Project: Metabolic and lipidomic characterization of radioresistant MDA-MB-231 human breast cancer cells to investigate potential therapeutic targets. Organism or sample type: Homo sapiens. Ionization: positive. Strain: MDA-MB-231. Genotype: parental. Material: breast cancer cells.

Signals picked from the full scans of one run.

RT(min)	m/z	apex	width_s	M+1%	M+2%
1.09	985.3	2.6e4	4	-	-
1.09	1169.4	2.5e4	7	-	-
1.09	805.1	2.4e4	3	-	-
1.09	480.6	1.7e4	6	-	-
1.10	782.6	3.1e4	9	-	-
1.10	508.7	3.1e4	7	-	-
1.10	684.1	2.3e4	6	-	-
1.10	522.3	2.2e4	5	-	-
1.10	774.5	2.2e4	4	-	-
1.10	830.8	1.6e4	6	-	-
1.10	1027.9	1.7e4	1	-	-
1.10	578.4	3.4e4	5	-	-
1.10	508.7	3.0e4	4	-	-
1.10	1009.6	2.9e4	1	-	-
1.10	703.4	2.2e4	3	-	-
1.10	1168.3	2.1e4	9	96	-
1.10	1018.7	1.9e4	1	-	-
1.10	834.8	1.9e4	5	-	-
1.10	1043.8	1.9e4	3	67	-
1.10	984.6	1.9e4	6	-	-
1.10	670.3	1.8e4	3	-	-
1.10	775.7	1.8e4	4	-	-
1.10	617.0	1.8e4	4	-	-
1.10	746.2	2.6e4	1	-	-
1.10	577.5	2.0e4	9	-	-
1.10	595.9	2.0e4	5	-	-
1.10	641.0	1.8e4	12	-	-
1.10	775.4	2.7e4	5	-	-
1.10	894.8	1.9e4	2	-	-
1.10	812.5	1.9e4	13	-	-
1.10	680.2	1.8e4	12	-	-
1.10	805.9	1.8e4	5	-	-
1.10	833.8	1.8e4	7	-	-
1.10	592.2	1.6e4	2	-	-
1.11	814.8	2.6e4	4	-	-
1.11	747.7	2.2e4	2	-	-
1.11	772.6	2.2e4	15	-	-
1.11	1042.0	2.1e4	1	-	-
1.11	1008.3	1.9e4	6	-	-
1.11	1035.0	1.9e4	8	-	-
1.11	611.9	2.1e4	7	-	-
1.11	1034.5	2.0e4	2	-	-
1.11	798.9	2.0e4	2	-	-
1.11	565.0	1.9e4	5	-	-
1.11	680.1	1.8e4	6	-	-
1.11	1041.5	1.7e4	6	-	-
1.11	806.1	1.6e4	8	-	-
1.11	762.5	3.2e4	11	50	-
1.11	790.2	2.4e4	4	-	-
1.11	577.9	2.3e4	1	-	-
1.11	805.6	2.0e4	8	-	-
1.11	746.5	3.2e4	6	-	-
1.11	895.9	2.9e4	7	-	-
1.11	985.3	2.9e4	1	67	-
1.11	625.2	2.5e4	7	-	-
1.11	1045.0	2.5e4	2	-	-
1.11	721.6	2.2e4	5	59	-
1.11	796.3	2.1e4	8	-	-
1.11	833.2	2.0e4	2	-	-
1.11	591.9	1.7e4	4	-	-
1.11	793.6	1.6e4	3	-	-
1.11	585.1	2.6e4	10	-	-
1.11	594.2	2.5e4	4	-	-
1.11	600.5	2.1e4	12	-	-
1.11	575.8	1.7e4	2	-	-
1.11	1032.9	1.7e4	17	-	-
1.11	533.1	1.7e4	9	-	-
1.11	754.6	1.6e4	3	-	-
1.12	687.6	2.3e4	7	-	-
1.12	943.9	2.1e4	5	-	-
1.12	627.2	1.9e4	7	-	-
1.12	794.5	1.9e4	7	-	-
1.12	824.5	1.8e4	20	-	-
1.12	565.2	1.7e4	9	-	-
1.12	1068.6	1.7e4	3	102	-
1.12	831.3	1.7e4	2	-	-
1.12	778.2	1.6e4	8	-	-
1.12	1019.7	1.6e4	1	77	-
1.12	706.5	2.6e4	8	-	-
1.12	768.5	2.3e4	7	-	-
1.12	612.5	1.7e4	2	-	-
1.12	776.1	1.7e4	8	-	-
1.12	1041.2	1.7e4	4	-	-
1.12	627.3	1.6e4	1	-	-
1.12	1009.8	3.4e4	7	-	-
1.12	733.8	3.1e4	2	-	-
1.12	704.4	2.3e4	8	-	-
1.12	593.1	2.2e4	1	-	-
1.12	1038.5	1.7e4	11	-	-
1.12	809.5	2.7e4	2	-	-
1.12	985.7	2.2e4	1	-	-
1.12	809.3	2.0e4	6	-	-
1.12	1071.3	2.0e4	1	60	-
1.12	721.1	1.8e4	2	-	-
1.12	824.5	1.7e4	2	-	-
1.12	615.2	1.6e4	2	-	-
1.12	1035.3	2.3e4	5	-	-
1.12	795.6	2.3e4	12	-	-
1.12	734.1	2.1e4	2	-	-
1.12	809.2	2.0e4	5	-	-
